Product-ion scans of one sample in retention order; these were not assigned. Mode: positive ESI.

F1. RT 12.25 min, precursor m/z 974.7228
{"ions": [[226.9519, 33], [362.9257, 38], [430.9141, 35], [466.5341, 100], [467.5381, 16], [498.9018, 16], [634.8755, 11], [702.8627, 15], [838.8387, 22], [906.8270, 11]]}

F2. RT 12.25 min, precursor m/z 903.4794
{"ions": [[226.9516, 100], [294.9446, 10], [362.9227, 14], [430.9176, 32], [532.2375, 13], [566.8890, 15], [591.2534, 15], [634.8657, 22], [702.8557, 26], [770.8530, 23]]}

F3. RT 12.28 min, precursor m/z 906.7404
{"ions": [[226.9519, 100], [362.9247, 29], [430.9146, 27], [498.8987, 26], [566.8890, 17], [591.2601, 20], [634.8732, 22], [702.8567, 22], [770.8516, 15], [903.5593, 29]]}

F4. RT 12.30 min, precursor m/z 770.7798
{"ions": [[158.9648, 36], [226.9512, 100], [227.9604, 9], [331.1871, 7], [362.9282, 22], [430.9132, 21], [498.8996, 28], [566.8885, 17], [634.8753, 27], [702.8622, 15]]}

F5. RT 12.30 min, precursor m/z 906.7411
{"ions": [[158.9646, 22], [226.9504, 100], [362.9287, 19], [430.9156, 13], [498.9073, 25], [593.2582, 14], [634.8781, 33], [702.8613, 15], [770.8543, 29], [903.5584, 26]]}

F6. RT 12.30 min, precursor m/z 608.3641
{"ions": [[158.9692, 62], [268.3042, 63], [282.3144, 98], [283.3225, 80], [354.3605, 69], [391.1031, 65], [508.5389, 100], [520.5790, 92], [530.5143, 61], [606.6283, 87]]}

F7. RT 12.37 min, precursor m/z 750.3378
{"ions": [[508.5789, 9], [685.4296, 9], [693.3545, 10], [709.3795, 100], [710.3833, 61], [711.3808, 35], [712.3776, 22], [713.3900, 16], [746.8485, 14], [747.8431, 26]]}

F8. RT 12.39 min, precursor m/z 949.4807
{"ions": [[495.5656, 14], [503.2426, 33], [504.2476, 32], [505.2575, 14], [507.2376, 15], [534.2609, 100], [535.2648, 20], [593.2748, 68], [594.2776, 37], [681.2892, 14]]}

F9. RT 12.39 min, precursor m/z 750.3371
{"ions": [[226.9523, 7], [693.3485, 9], [694.3468, 7], [695.3412, 6], [709.3799, 100], [710.3839, 54], [711.3818, 59], [712.3812, 19], [746.8519, 9], [747.8531, 7]]}

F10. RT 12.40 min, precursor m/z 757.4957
{"ions": [[158.9596, 44], [226.9527, 61], [431.2559, 53], [432.2301, 35], [516.3751, 42], [584.3909, 37], [645.4450, 100], [712.3856, 76], [713.3795, 51], [714.3921, 52]]}

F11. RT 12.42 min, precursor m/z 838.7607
{"ions": [[158.9655, 19], [226.9519, 100], [294.9417, 12], [362.9251, 21], [430.9174, 38], [431.9122, 19], [498.8982, 33], [566.8910, 45], [634.8747, 28], [702.8629, 30]]}

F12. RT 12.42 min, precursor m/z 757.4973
{"ions": [[226.9598, 11], [319.1274, 11], [320.2695, 10], [431.2528, 18], [533.2936, 10], [645.4408, 10], [712.3834, 100], [712.9916, 12], [713.3827, 35], [714.3931, 13]]}

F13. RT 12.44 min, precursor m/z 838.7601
{"ions": [[158.9647, 12], [226.9510, 100], [227.9567, 12], [362.9267, 17], [430.9178, 16], [563.2335, 9], [566.8884, 22], [567.9020, 9], [634.8751, 13], [702.8599, 30]]}

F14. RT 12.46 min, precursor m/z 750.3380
{"ions": [[693.3475, 4], [695.3497, 2], [709.3807, 100], [710.3833, 45], [711.3795, 50], [712.3815, 18], [713.3823, 5]]}

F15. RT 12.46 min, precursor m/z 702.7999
{"ions": [[158.9641, 57], [226.9515, 93], [362.9254, 25], [430.9144, 100], [494.5780, 10], [498.9034, 29], [566.8820, 21], [601.5048, 10], [645.3609, 10], [699.4968, 11]]}

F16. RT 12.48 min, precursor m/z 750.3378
{"ions": [[693.3493, 4], [694.3469, 2], [709.3813, 100], [710.3846, 42], [711.3801, 48], [712.3840, 16], [713.3866, 3]]}

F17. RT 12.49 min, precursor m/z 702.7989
{"ions": [[158.9637, 56], [189.1625, 7], [226.9520, 94], [227.9567, 12], [345.1653, 13], [361.1386, 7], [362.9261, 72], [430.9146, 100], [498.8986, 36], [566.8820, 15]]}

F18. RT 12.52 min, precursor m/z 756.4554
{"ions": [[226.9307, 5], [695.2863, 3], [711.3140, 96], [712.3161, 100], [713.3198, 31], [714.3244, 6], [752.3361, 7], [753.3342, 8], [754.3258, 3], [756.4629, 4]]}

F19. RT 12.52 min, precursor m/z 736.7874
{"ions": [[158.9498, 26], [226.9306, 100], [227.9331, 15], [298.9493, 12], [362.8921, 47], [430.8746, 43], [498.8578, 11], [523.5543, 15], [566.8346, 20], [634.8398, 14]]}

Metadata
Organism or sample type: Cyanobacteria
MS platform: maXis
Preparation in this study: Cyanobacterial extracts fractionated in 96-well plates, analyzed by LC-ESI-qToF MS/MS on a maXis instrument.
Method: LC-ESI-qToF MS/MS, maXis
Dataset: Cyanobacteria
